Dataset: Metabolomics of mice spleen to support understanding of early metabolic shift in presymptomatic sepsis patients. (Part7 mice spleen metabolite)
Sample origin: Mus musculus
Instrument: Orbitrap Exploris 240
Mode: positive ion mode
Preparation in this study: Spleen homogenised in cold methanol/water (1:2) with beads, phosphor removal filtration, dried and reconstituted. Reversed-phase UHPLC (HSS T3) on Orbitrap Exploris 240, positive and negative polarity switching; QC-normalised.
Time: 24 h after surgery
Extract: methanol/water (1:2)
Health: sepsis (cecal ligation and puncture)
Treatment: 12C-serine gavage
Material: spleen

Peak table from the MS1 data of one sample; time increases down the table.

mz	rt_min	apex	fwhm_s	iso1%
630.199	4.38	4.5e5	3	-
146.118	4.38	4.4e5	8	-
525.000	4.38	4.4e5	3	-
251.166	4.38	4.1e5	3	-
587.131	4.38	3.9e5	3	-
504.723	4.38	3.7e5	3	-
525.166	4.38	3.7e5	3	-
786.745	4.38	3.5e5	2	115
364.137	4.38	2.7e5	3	-
505.124	4.38	2.7e5	3	-
453.173	4.39	2.6e6	3	-
250.080	4.39	9.9e5	3	-
618.896	4.39	8.5e5	3	104
226.082	4.39	7.3e5	3	-
495.518	4.39	6.8e5	3	-
288.167	4.39	6.3e5	3	-
495.318	4.39	5.6e5	3	-
495.719	4.39	5.4e5	3	-
317.218	4.39	4.4e5	3	-
793.997	4.39	3.9e5	3	60
825.193	4.39	3.6e5	3	-
619.647	4.39	3.2e5	3	-
80.049	4.40	1.9e6	24	-
347.229	4.40	1.6e6	3	17
246.145	4.40	1.3e6	4	12
619.146	4.40	1.1e6	3	-
403.230	4.40	8.2e5	3	-
274.187	4.40	7.9e5	3	-
247.075	4.40	4.9e5	3	-
201.123	4.40	4.1e5	3	-
635.600	4.40	4.0e5	3	-
222.656	4.40	4.0e5	3	-
444.209	4.40	3.9e5	3	-
794.248	4.40	3.5e5	3	-
229.118	4.40	3.5e5	4	-
635.400	4.40	3.4e5	3	-
635.198	4.40	3.3e5	3	-
329.721	4.40	3.3e5	3	-
495.920	4.40	2.9e5	3	-
269.113	4.41	1.2e6	3	-
